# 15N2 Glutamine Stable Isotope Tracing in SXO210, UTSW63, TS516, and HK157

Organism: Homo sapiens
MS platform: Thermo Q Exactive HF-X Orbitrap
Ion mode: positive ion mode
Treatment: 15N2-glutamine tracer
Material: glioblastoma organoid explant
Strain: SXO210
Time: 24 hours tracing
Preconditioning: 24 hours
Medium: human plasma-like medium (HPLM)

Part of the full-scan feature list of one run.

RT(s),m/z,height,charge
854,195.122,5.8e4,-
854,134.071,5.2e4,-
854,164.930,4.7e4,-
854,256.174,3.9e4,-
854,158.117,3.6e4,-
855,181.028,7.1e5,-
855,429.087,6.3e5,-
855,346.330,1.7e5,1
855,452.878,1.6e5,-
855,390.876,1.3e5,-
855,297.081,1.2e5,-
855,266.172,8.3e4,-
855,378.899,7.8e4,-
855,296.102,7.3e4,-
855,387.149,7.2e4,-
855,214.179,7.0e4,-
855,354.284,6.7e4,-
855,225.060,5.1e4,-
855,388.126,5.1e4,-
855,158.012,3.9e4,-
855,220.925,3.6e4,-
855,332.047,3.4e4,-
856,136.061,2.5e5,-
856,227.060,2.5e5,-
856,369.120,1.9e5,1
856,502.371,1.7e5,-
856,123.055,1.6e5,-
856,122.056,1.5e5,-
856,122.079,1.4e5,-
856,87.055,1.3e5,-
856,458.345,1.3e5,-
856,214.098,1.2e5,-
856,370.294,1.2e5,-
856,212.038,1.1e5,-
856,404.175,9.6e4,-
856,414.319,9.3e4,-
856,212.086,8.2e4,-
856,235.912,7.8e4,-
856,239.138,6.4e4,-
856,199.107,6.1e4,-
856,438.839,6.0e4,-
856,76.076,6.0e4,-
856,142.086,5.9e4,-
856,193.158,5.9e4,-
856,212.112,5.9e4,-
856,216.011,5.7e4,-
856,94.065,5.7e4,-
856,95.043,5.4e4,-
856,242.174,5.0e4,-
856,224.112,4.2e4,-
856,122.092,3.8e4,-
856,308.185,3.6e4,-
856,174.112,3.1e4,-
857,194.102,1.8e5,-
857,355.068,1.3e5,-
857,185.091,7.0e4,-
857,217.081,5.8e4,-
857,184.919,4.0e4,-
857,190.071,3.9e4,-
857,182.190,3.3e4,-
857,107.085,3.2e4,-
857,160.060,3.1e4,-
857,139.123,3.1e4,-
857,204.989,2.9e4,-
858,385.151,2.6e5,-
858,225.042,1.9e5,-
858,298.943,1.6e5,-
858,165.050,1.2e5,-
858,114.055,7.6e4,-
858,311.944,7.4e4,-
858,391.910,7.1e4,-
858,185.050,6.8e4,-
858,239.027,5.7e4,-
858,339.969,5.5e4,-
858,346.008,5.4e4,-
858,156.102,4.9e4,-
858,278.902,4.0e4,-
858,180.903,3.5e4,-
860,162.034,2.9e5,-
860,144.023,1.4e5,-
860,146.081,1.3e5,-
860,168.068,9.4e4,-
860,280.982,8.9e4,-
860,284.221,7.7e4,-
860,293.988,7.3e4,-
860,162.112,7.1e4,-
860,334.960,6.9e4,-
860,454.813,6.3e4,-
860,98.060,6.2e4,-
860,191.164,5.9e4,-
860,105.074,5.5e4,-
860,165.065,5.3e4,-
860,213.093,5.2e4,-
860,572.826,3.8e4,-
860,134.081,3.8e4,-
860,190.107,3.6e4,-
860,400.885,3.2e4,-
860,176.092,3.0e4,-
861,229.198,8.2e4,-
861,154.044,8.0e4,-
861,169.133,7.7e4,-
861,313.112,7.5e4,-
861,95.062,7.4e4,-
861,251.053,6.8e4,-
861,314.917,6.7e4,-
861,388.253,5.8e4,-
861,256.983,5.5e4,-
861,503.376,4.1e4,-
861,115.086,3.6e4,-
862,207.017,9.8e4,-
862,340.949,5.7e4,-
862,188.092,5.5e4,-
862,212.105,5.3e4,-
862,352.970,4.8e4,-
862,127.086,3.8e4,-
862,357.007,3.1e4,-
863,295.102,2.4e5,1
863,104.107,2.0e5,-
863,140.001,1.7e5,-
863,118.089,9.5e4,-
863,129.065,9.4e4,-
863,81.070,8.8e4,-
863,72.044,8.2e4,-
863,98.071,6.4e4,-
863,154.005,5.9e4,-
863,118.110,5.9e4,-
863,166.086,4.9e4,-
863,107.089,4.8e4,-
863,182.031,4.7e4,-
863,212.120,4.5e4,-
863,212.078,3.9e4,-
863,194.997,3.4e4,-
864,187.037,1.2e5,-
864,213.159,1.1e5,-
864,143.081,6.7e4,-
864,197.016,6.6e4,-
864,112.050,6.3e4,-
864,130.050,5.9e4,-
864,206.066,5.4e4,-
864,300.201,4.8e4,-
864,432.886,3.2e4,-
864,179.063,2.9e4,-
865,204.044,4.8e5,-
865,122.084,2.4e5,-
865,122.079,1.6e5,-
865,225.273,1.4e5,-
865,351.936,1.3e5,-
865,158.173,7.8e4,-
865,274.993,6.0e4,-
865,178.986,6.0e4,-
865,213.093,3.6e4,-
865,131.118,3.3e4,-
865,476.305,3.1e4,-
865,624.234,2.8e4,-
866,212.101,2.5e5,-
866,152.047,2.3e5,-
866,132.065,8.7e4,-
866,137.071,4.6e4,-
866,161.049,3.9e4,-
866,200.023,3.8e4,-
866,347.333,3.7e4,-
866,157.097,3.5e4,-
866,262.977,3.3e4,-
868,212.038,9.7e4,-
868,118.065,6.9e4,-
868,317.933,5.7e4,-
868,116.107,4.9e4,-
868,263.087,4.7e4,-
868,259.128,2.9e4,-
869,198.000,1.8e5,-
869,239.148,6.0e4,-
869,170.117,5.2e4,-
869,138.055,4.8e4,-
869,297.959,3.8e4,-
869,370.981,3.2e4,-
870,402.178,4.8e5,-
870,342.853,1.4e5,-
870,210.133,9.2e4,-
870,299.977,8.9e4,-
870,354.924,7.3e4,-
870,364.835,5.7e4,-
870,252.143,5.7e4,-
870,189.015,5.6e4,-
871,225.275,8.9e4,-
